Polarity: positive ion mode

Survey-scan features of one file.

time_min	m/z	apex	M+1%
10.58	261.229	5.4e1	-
10.65	519.337	1.0e2	-
10.66	354.277	6.9e1	-
10.66	113.967	5.3e1	-
10.66	367.151	6.1e1	-
10.70	694.408	1.6e2	46
10.71	731.295	5.8e1	53
10.71	699.364	1.2e2	28
10.71	261.229	5.5e1	-
10.72	353.274	2.8e2	27
10.79	476.283	1.5e2	-
10.83	518.329	3.7e2	29
10.97	277.222	1.2e2	-
11.07	277.223	1.1e2	27
11.20	520.343	1.5e2	-
11.26	1014.807	5.6e1	-
11.46	478.297	5.3e2	28
11.48	522.337	7.6e1	-
11.53	469.236	5.6e1	38
11.55	521.349	2.9e2	-
11.55	487.252	1.1e2	32
11.55	532.353	6.8e1	-
11.56	537.309	9.0e1	49
11.57	333.249	6.2e1	-
11.59	520.343	9.7e2	-
11.59	335.263	6.0e1	-
11.65	354.278	5.7e1	-
11.67	579.288	6.7e1	-
11.69	353.274	2.4e2	-
11.87	522.291	5.8e1	-
11.89	158.966	7.1e1	-
11.94	496.345	7.5e1	-
12.00	484.391	6.0e1	31
12.01	335.280	1.0e2	-
12.03	379.312	6.1e1	-
12.04	401.293	8.0e1	-
12.04	357.266	6.9e1	-
12.05	484.391	6.0e1	-
12.06	380.340	5.7e1	-
12.08	455.302	6.0e1	-
12.13	454.299	2.3e2	-
12.14	366.329	6.5e1	-
12.16	496.345	5.3e2	28
12.53	522.361	2.2e2	27
12.63	141.964	5.6e1	-
12.70	139.993	6.4e1	-
13.03	711.476	5.8e1	-
13.04	531.409	7.8e1	41
13.36	353.274	6.0e1	-
13.58	311.268	5.4e1	-
13.62	184.992	6.4e1	-
13.68	311.260	5.8e1	-
13.79	524.378	1.2e2	36
13.84	143.964	5.4e1	-
14.00	600.420	7.5e1	42
14.00	633.417	5.4e1	-
14.16	335.154	1.2e2	-
14.16	337.153	5.6e1	-
14.16	279.237	2.3e2	20
14.22	733.459	6.8e1	40
14.22	549.423	6.5e1	34
14.22	711.473	1.1e2	35
14.23	531.410	1.4e2	39
14.23	497.316	6.4e1	-
14.28	184.991	7.3e1	-
14.30	263.243	6.9e1	-
14.30	672.436	6.5e1	60
14.30	337.283	5.9e1	-
14.31	600.422	7.4e2	50
14.31	617.424	2.3e2	40
14.31	633.421	2.2e2	-
14.31	581.404	6.2e1	-
14.32	599.415	2.5e2	-
14.32	616.417	1.9e2	-
14.32	615.413	1.0e2	-
14.32	573.397	6.8e1	-
14.32	583.419	6.6e1	39
14.38	143.964	6.0e1	-
14.43	139.992	9.0e1	-
14.46	448.268	5.3e1	-
14.49	184.989	6.3e1	-
14.52	270.099	5.4e1	32
14.56	243.891	5.3e1	-
14.58	539.198	7.2e1	-
14.59	465.266	2.0e2	28
14.59	447.256	1.8e2	-
14.59	505.259	5.6e1	-
14.64	256.270	1.6e2	21
14.67	637.311	1.9e2	41
14.67	584.428	8.9e1	52
14.68	617.428	2.3e2	45
14.68	600.426	1.9e2	-
14.68	601.431	1.9e2	40
14.68	656.440	8.5e1	-
14.68	616.418	7.1e1	-
14.69	583.420	8.5e1	-
14.69	599.410	7.6e1	-
14.76	466.273	5.7e1	-
14.79	243.893	5.3e1	-
14.88	282.285	2.0e2	20
